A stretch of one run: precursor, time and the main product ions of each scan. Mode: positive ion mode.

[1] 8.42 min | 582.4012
mz         Int.
582.4017   100.0

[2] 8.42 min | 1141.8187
mz         Int.
173.1560   0.6
1141.8198  100.0

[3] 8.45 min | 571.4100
mz         Int.
115.1142   24.9
117.0944   19.8
173.1551   100.0
174.1585   11.9
175.1344   4.8
185.1358   3.8
231.1950   24.4
233.1723   5.4
255.1570   8.6
289.2365   5.9
311.2161   18.8
312.2178   4.1
313.1930   6.2
329.2320   3.7
369.2613   23.3
371.2374   21.1
372.2419   4.7
387.2659   11.5
388.2773   3.6
427.3026   12.2
429.2824   27.7
430.2816   5.5
445.3118   11.2
485.3468   9.7
487.3232   10.5
488.3270   3.9
503.3536   8.0
543.3862   10.4
545.3658   6.9
561.3977   5.5

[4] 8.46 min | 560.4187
mz         Int.
99.0882    5.2
115.0791   33.0
115.1158   10.3
117.0583   5.1
117.0934   100.0
118.0983   11.7
157.1217   6.3
173.1158   5.2
173.1575   23.4
175.1350   50.2
176.1316   9.7
184.0773   3.8
200.9534   6.9
218.9170   8.8
231.1986   4.0
233.0792   6.4
233.1786   30.6
234.1746   5.5
242.8647   3.8
252.8779   7.3
291.2116   5.1
353.8130   3.5
524.3682   3.5

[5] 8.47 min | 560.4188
mz         Int.
99.0859    10.8
115.0777   22.9
115.1009   5.7
115.1155   10.3
116.1065   4.1
117.0942   100.0
118.0951   3.6
135.0052   3.1
157.1269   8.7
158.9591   2.8
173.1558   42.7
174.1369   3.6
175.1330   50.6
176.0768   3.3
176.1371   7.0
184.8951   6.1
189.0103   3.3
200.9500   7.3
226.9542   8.9
233.1726   23.4
234.1816   3.7
291.2162   3.3
349.1881   3.3
353.8481   3.7
465.3395   2.8
524.3481   3.1
557.3419   3.4
558.4024   3.7

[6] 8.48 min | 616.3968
mz         Int.
582.4017   100.0
582.9045   71.9
583.4072   24.7
583.9117   6.8

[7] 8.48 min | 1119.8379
mz         Int.
115.1115   25.0
117.0938   14.7
118.0853   2.9
173.1554   100.0
174.1601   14.0
175.1034   4.7
175.1385   10.5
191.1690   4.4
226.9435   5.1
231.1968   30.3
232.2004   3.5
233.1764   7.2
234.1763   2.9
249.1972   2.5
267.2332   2.4
289.2350   4.7
291.2132   4.0
347.2709   2.3
367.2656   2.4
423.2013   2.9
437.1944   2.6
541.3678   2.3

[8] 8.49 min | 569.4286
mz         Int.
115.0806   2.8
115.1151   28.5
117.0935   13.9
173.1550   100.0
174.1593   7.7
175.1339   3.6
226.9545   2.9
231.1954   22.3
233.1750   6.1
255.1577   5.4
289.2364   3.7
311.2196   17.5
313.1984   4.3
369.2611   18.3
370.2611   3.3
371.2370   19.0
372.2395   3.4
387.2712   13.9
389.2577   3.1
427.3003   12.5
429.2794   17.9
430.2741   4.4
445.3102   9.1
446.3171   3.1
485.3445   8.7
487.3194   12.9
503.3524   8.7
543.3847   8.8
544.3940   2.7
545.3648   3.6
559.3773   2.7
561.4042   6.2

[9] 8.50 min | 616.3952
mz         Int.
581.4045   2.6
581.8913   2.9
582.2431   2.2
582.2966   3.2
582.4025   100.0
582.9001   63.2
583.4022   23.0
583.9003   9.4
584.3856   2.0

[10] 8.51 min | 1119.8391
mz         Int.
113.1120   7.0
115.0815   7.0
115.1131   29.9
116.1194   4.3
117.0932   25.4
135.0049   12.3
158.9686   8.1
159.1357   5.4
173.1289   11.8
173.1543   100.0
174.1593   22.3
175.1316   8.2
175.1576   8.1
184.0791   7.0
217.1812   7.1
226.9554   6.3
231.1944   15.7
232.1762   6.6
233.1773   17.0
265.9805   4.3
289.2330   7.3
312.9655   5.2
572.8493   5.4
753.3711   5.0

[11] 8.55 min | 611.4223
mz         Int.
200.9532   0.9
582.4012   0.7
611.4224   100.0

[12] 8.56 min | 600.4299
mz         Int.
115.1142   36.7
116.1182   9.0
117.0944   12.2
158.9658   6.8
173.1545   100.0
174.1580   12.0
200.9531   15.8
226.9556   7.7
231.1970   28.3
232.1981   5.2
255.1559   5.2
256.1576   5.3
289.2363   4.5
311.2145   11.7
311.2882   4.4
313.2029   7.3
329.2124   4.4
347.2863   7.1
369.2657   17.9
371.2311   20.7
372.2349   4.9
387.2709   8.4
388.2825   5.3
427.3056   8.5
429.2815   27.2
445.3118   14.2
485.3173   7.9
486.3489   4.4
487.3028   5.4
487.3323   8.0
503.3440   9.1
543.3904   11.0
544.3853   6.9
561.3782   5.8
597.5780   6.0
598.5951   4.6

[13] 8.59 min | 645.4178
mz         Int.
611.4244   100.0
611.9238   66.4
612.3405   2.3
612.4240   20.0
612.9323   6.2
613.4305   2.9

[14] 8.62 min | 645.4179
mz         Int.
611.4234   100.0
611.9244   64.9
612.4266   26.5
612.9297   7.5

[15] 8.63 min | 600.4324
mz         Int.
115.1146   31.0
117.0940   16.4
173.1549   100.0
174.1596   10.8
175.1351   3.8
185.1354   6.7
231.1960   23.9
232.2005   3.6
233.1745   5.9
255.1554   5.4
289.2355   6.3
311.2181   13.1
313.1971   5.3
369.2604   15.1
370.2624   3.0
371.2383   16.9
372.2458   4.2
387.2700   9.2
388.2726   3.5
427.3012   10.1
429.2812   19.8
430.2859   5.7
445.3131   10.6
485.3447   9.3
487.3259   10.5
503.3575   7.0
543.3840   9.3
544.3846   4.4
545.3666   5.6
559.3814   2.7
561.4007   4.8

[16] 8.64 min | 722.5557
mz         Int.
146.9867   1.5
158.9671   1.8
184.0752   10.4
185.0809   3.4
200.9498   1.2
203.0571   1.0
216.9171   2.5
217.0651   0.9
223.2004   1.0
226.9534   2.9
243.9395   1.0
244.9753   1.2
453.2621   1.1
540.4742   2.9
542.4814   1.3
553.4336   1.0
560.5054   1.2
664.4982   0.9
685.4226   1.4
720.5231   0.9
722.5550   100.0

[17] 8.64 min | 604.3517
mz         Int.
115.1137   29.8
116.1174   5.3
117.0939   16.9
173.1553   100.0
174.1588   24.7
175.1632   5.3
185.1358   7.0
231.1970   34.1
255.1553   7.1
289.2386   6.3
311.2181   13.0
312.2181   4.7
369.2602   14.3
370.2524   5.2
371.2406   13.3
372.2453   11.1
387.2687   6.1
388.2692   5.2
427.3044   12.0
428.2981   4.9
429.2839   20.0
430.2859   9.0
445.3089   6.9
446.3195   5.9
485.3479   7.9
487.3152   10.9
488.3221   8.4
503.3634   6.3
543.3925   7.7
544.3830   16.1
544.8679   6.3
545.3848   7.3
561.3967   5.5
601.4318   6.1
604.3541   53.9

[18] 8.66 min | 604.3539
mz         Int.
115.1148   35.2
116.1173   7.7
117.0897   14.7
173.1132   5.9
173.1555   100.0
174.1587   31.3
200.9543   6.4
231.1967   22.5
232.1910   7.8
233.1788   8.2
255.1575   10.5
289.2372   7.0
311.2166   12.5
312.2241   8.6
313.2002   9.4
329.2335   8.0
369.2610   21.3
371.2426   16.3
372.2451   12.8
387.2709   12.3
427.2992   10.0
429.2861   15.4
430.2867   16.7
445.3202   7.8
485.3407   8.3
486.3593   9.0
487.3282   18.7
488.3035   6.2
503.3268   8.8
544.3790   21.8
544.8196   6.5
545.3831   8.8
561.3698   5.8
561.4056   6.9
602.4272   5.9
604.3511   51.8

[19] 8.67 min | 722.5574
mz         Int.
184.0766   26.3
186.0781   2.1
200.9104   2.7
200.9526   2.9
216.8982   2.4
226.9411   4.3
243.9438   2.5
275.0929   1.9
409.9695   2.1
413.2688   2.0
429.5016   2.3
453.2477   2.0
453.2778   2.2
540.4949   2.4
541.4969   2.6
653.8174   1.9
685.4398   2.6
722.5535   100.0

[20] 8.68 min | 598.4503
mz         Int.
115.1150   25.3
117.0949   11.2
159.1375   3.1
173.1550   100.0
174.1581   12.2
175.1353   4.6
231.1968   27.9
232.2029   4.5
233.1743   4.5
255.1577   9.5
289.2340   5.5
311.2189   14.8
313.1990   4.7
331.2094   3.0
369.2582   16.6
370.2670   4.5
371.2339   16.0
387.2683   7.4
389.2451   3.1
427.3002   9.8
429.2797   20.4
430.2859   4.7
445.3089   11.8
485.3481   10.0
487.3243   11.2
488.3293   3.9
501.3435   2.9
503.3466   5.7
543.3900   8.8
545.3649   3.5
561.3933   6.8

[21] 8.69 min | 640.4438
mz         Int.
134.9823   1.6
135.0010   1.4
200.9584   9.0
226.9585   3.0
252.8755   1.6
283.2578   3.1
289.0731   1.2
300.2722   1.2
301.1512   1.9
312.2910   1.6
336.9120   2.0
346.7858   1.2
392.9376   1.4
471.3568   1.4
476.9702   1.2
504.8557   1.2
553.8547   2.0
572.3709   1.3
604.2852   2.8
604.3488   2.6
604.8056   1.6
604.8664   1.8
605.3438   1.9
611.2513   1.3
611.4295   9.1
611.9171   6.6
611.9705   1.2
612.4263   1.7
638.6252   3.7
640.4434   100.0

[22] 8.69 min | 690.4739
mz         Int.
116.0805   3.5
149.0191   2.9
184.0738   100.0
185.0759   5.9
200.8991   2.7
216.9016   3.2
216.9249   8.4
226.9498   18.6
284.8014   3.3
294.9541   2.9
352.7985   5.3
352.8927   3.8
353.2739   4.3
372.8422   3.2
420.7925   5.2
430.9124   3.3
453.2513   2.6
488.7737   2.8
687.4141   3.4
690.4683   15.1

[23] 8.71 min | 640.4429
mz         Int.
611.4211   0.5
640.4440   100.0

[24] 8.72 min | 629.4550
mz         Int.
115.1134   34.8
117.0938   22.1
159.1423   5.9
173.1559   100.0
174.1596   14.7
185.1378   7.4
197.1172   4.9
200.9526   4.9
217.1800   4.2
226.9550   8.4
231.1956   46.9
232.2047   3.7
233.1790   5.7
249.1948   4.0
255.1588   7.4
289.2446   3.9
311.2161   9.5
313.1916   6.6
347.2721   3.8
369.2584   12.8
371.2386   17.5
372.2344   6.8
387.2528   8.3
387.2822   5.5
427.2949   9.8
429.2755   18.7
445.2773   5.1
445.3186   8.6
485.3434   10.1
487.3347   7.0
488.3203   4.0
503.3610   5.2
543.3864   10.8
544.3995   4.6
601.4463   4.9

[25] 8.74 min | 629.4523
mz         Int.
115.1134   24.4
117.0950   9.7
173.1550   100.0
174.1586   10.5
175.1342   4.9
185.1354   6.2
214.1583   5.6
231.1947   31.0
232.1986   6.4
233.1760   8.0
249.2001   2.8
255.1560   7.5
289.2398   5.8
311.2181   13.1
313.1943   4.5
369.2561   12.7
370.2620   2.9
371.2392   17.8
372.2287   3.1
387.2744   8.5
427.2973   8.7
429.2815   19.1
430.2791   3.0
445.3081   5.7
446.3208   3.7
485.3456   8.8
487.3229   7.8
488.3267   4.4
503.3509   4.8
543.3820   8.2
544.3903   3.1
545.3588   3.7
561.4000   4.4
601.4221   6.4
603.4166   3.3
619.4445   3.5

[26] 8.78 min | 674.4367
mz         Int.
640.4417   100.0
640.9442   73.8
641.4451   29.4
641.9487   10.2
642.4540   2.2

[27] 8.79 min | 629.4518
mz         Int.
115.1142   26.7
116.1180   2.9
117.0935   15.2
173.1543   100.0
174.1588   15.4
175.1349   3.9
185.1344   6.7
214.1559   6.0
231.1946   30.7
233.1753   5.1
255.1567   6.8
289.2349   5.3
311.2166   12.7
312.2217   2.9
313.1999   5.0
369.2603   14.4
370.2608   3.7
371.2369   16.5
372.2448   4.4
387.2688   9.3
427.2990   9.5
429.2820   19.1
430.2849   4.1
445.3137   8.1
485.3409   8.0
487.3215   12.2
488.3291   3.2
503.3538   6.3
543.3856   8.8
544.3878   3.1
545.3665   5.8
561.3932   4.1
601.4229   7.0
619.4348   3.5

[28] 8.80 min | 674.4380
mz         Int.
640.4433   100.0
640.9442   79.4
641.4470   25.4
641.9490   10.3
642.4524   2.7

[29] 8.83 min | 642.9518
mz         Int.
640.4438   100.0
640.9454   93.3
641.4458   34.0

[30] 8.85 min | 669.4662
mz         Int.
158.9637   1.6
174.1594   0.7
200.9538   2.4
216.9193   0.6
226.9515   5.2
251.3173   0.5
270.9787   0.9
294.9420   0.7
311.2976   0.6
320.8702   0.6
328.9221   0.5
336.9297   0.7
355.2139   0.6
355.2570   1.2
622.0566   0.6
633.3977   0.8
633.8577   1.4
634.3475   1.3
634.8574   0.6
639.4170   0.7
640.3671   1.7
640.4443   7.6
640.9405   3.4
641.4144   2.0
641.4514   2.3
666.4184   0.5
667.3637   0.6
669.4626   100.0

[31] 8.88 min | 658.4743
mz         Int.
115.0767   3.7
115.1138   26.0
117.0931   18.1
158.9696   4.6
173.1551   100.0
174.1580   13.0
226.9498   4.9
231.1961   35.4
232.1939   6.3
233.1771   8.6
255.1496   4.8
289.2428   5.8
311.2176   13.4
313.1924   7.6
369.2312   7.3
369.2633   10.4
370.2620   5.1
371.1806   3.6
371.2403   17.3
387.2588   7.4
388.8622   4.1
427.3070   10.4
428.3112   4.9
429.2814   11.4
430.2833   5.7
443.2955   3.9
445.3163   7.6
447.3099   4.2
485.3257   8.3
485.3572   5.3
486.3414   4.0
487.3196   13.1
543.3916   10.4
545.3650   7.6
601.4274   7.4
619.4481   4.7

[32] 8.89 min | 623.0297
mz         Int.
125.9860   5.4
158.9644   6.7
226.9542   16.8
248.9855   5.3
269.9445   4.8
287.9492   8.5
288.9219   5.5
289.9468   11.7
291.9395   4.8
311.2775   5.0
329.9617   6.5
331.9482   12.3
333.9523   9.0
340.3349   5.2
351.9582   11.0
352.8851   6.1
353.9579   7.7
373.9644   7.5
391.9595   6.1
393.9741   23.4
413.9767   20.0
415.9620   15.3
455.9904   27.3
456.9869   6.2
457.9701   9.7
475.9369   6.0
475.9925   25.7
477.9039   6.9
477.9897   47.0
494.0048   5.4
540.0020   100.0
541.0002   14.0
558.0155   34.9
559.0270   5.1
602.0278   5.7
623.0327   93.9

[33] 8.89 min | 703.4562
mz         Int.
184.0731   10.4
200.9557   3.7
226.9560   25.2
264.2603   2.1
294.9385   4.2
362.9319   3.7
430.8875   2.5
669.2846   2.8
669.4683   100.0
669.8350   2.2
669.9692   70.6
670.3141   2.8
670.4728   25.5
670.8934   4.2
670.9739   13.3
671.4760   3.0

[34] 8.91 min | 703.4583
mz         Int.
226.9524   3.9
669.4659   100.0
669.9648   79.3
670.4678   31.1
670.9656   11.3
671.4759   3.5

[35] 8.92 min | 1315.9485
mz         Int.
103.9485   1.0
158.9693   1.0
173.1568   0.8
218.9272   0.7
226.9503   4.6
362.9225   1.2
363.9293   0.8
411.3459   0.8
498.8723   0.8
638.7956   0.9
766.5890   1.4
998.0170   0.8
1288.0552  0.8
1315.9500  100.0

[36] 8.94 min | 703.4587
mz         Int.
226.9510   2.1
669.4658   100.0
669.9656   73.1
670.4688   29.3
670.9669   9.4
671.4801   2.3

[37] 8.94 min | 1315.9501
mz         Int.
101.0832   0.8
105.1141   0.7
117.1248   0.7
158.9609   1.4
190.0481   0.9
200.9479   0.9
216.9218   1.0
226.9512   4.6
362.9264   1.1
521.3281   0.7
686.1915   0.7
722.2120   0.7
730.4588   1.3
766.5885   0.8
769.7789   0.7
786.7949   0.9
798.1669   0.7
1143.8395  0.7
1313.8903  1.3
1313.9752  1.5
1315.9447  100.0

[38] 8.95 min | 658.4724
mz         Int.
115.0809   2.9
115.1147   26.8
116.1155   3.8
117.0929   10.4
159.1407   2.7
173.1554   100.0
174.1573   11.8
175.1350   3.9
185.1336   7.1
214.1553   4.7
231.1951   27.8
232.2009   4.4
233.1720   6.5
255.1592   6.3
289.2367   6.6
311.2165   11.4
313.1958   3.7
347.2769   2.6
369.2593   12.3
371.2386   16.1
372.2425   2.9
387.2672   6.7
427.2993   6.3
429.2822   15.0
430.2844   4.7
445.3123   6.7
485.3437   8.4
486.3515   3.3
487.3241   8.9
503.3492   4.8
543.3868   7.5
545.3635   3.2
561.3979   4.4
601.4302   5.9
602.4293   2.8
619.4408   2.7

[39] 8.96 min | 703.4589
mz         Int.
226.9520   2.5
669.4658   100.0
669.9656   74.9
670.4673   33.1
670.9705   9.8
671.4726   2.9

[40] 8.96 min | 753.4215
mz         Int.
147.0470   4.9
158.9632   9.5
200.9595   4.8
216.9203   21.4
217.9455   4.5
226.9494   20.4
294.9095   4.3
294.9429   5.5
342.2865   5.1
344.8401   5.4
368.8602   4.7
378.8859   5.3
404.8714   4.8
668.9572   6.1
669.4633   100.0
669.7584   4.6
669.8179   5.6
669.9731   58.5
670.4801   35.5
670.9258   8.1
670.9766   6.7
671.4603   11.3

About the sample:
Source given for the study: animalia
Acquired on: maXis
Preparation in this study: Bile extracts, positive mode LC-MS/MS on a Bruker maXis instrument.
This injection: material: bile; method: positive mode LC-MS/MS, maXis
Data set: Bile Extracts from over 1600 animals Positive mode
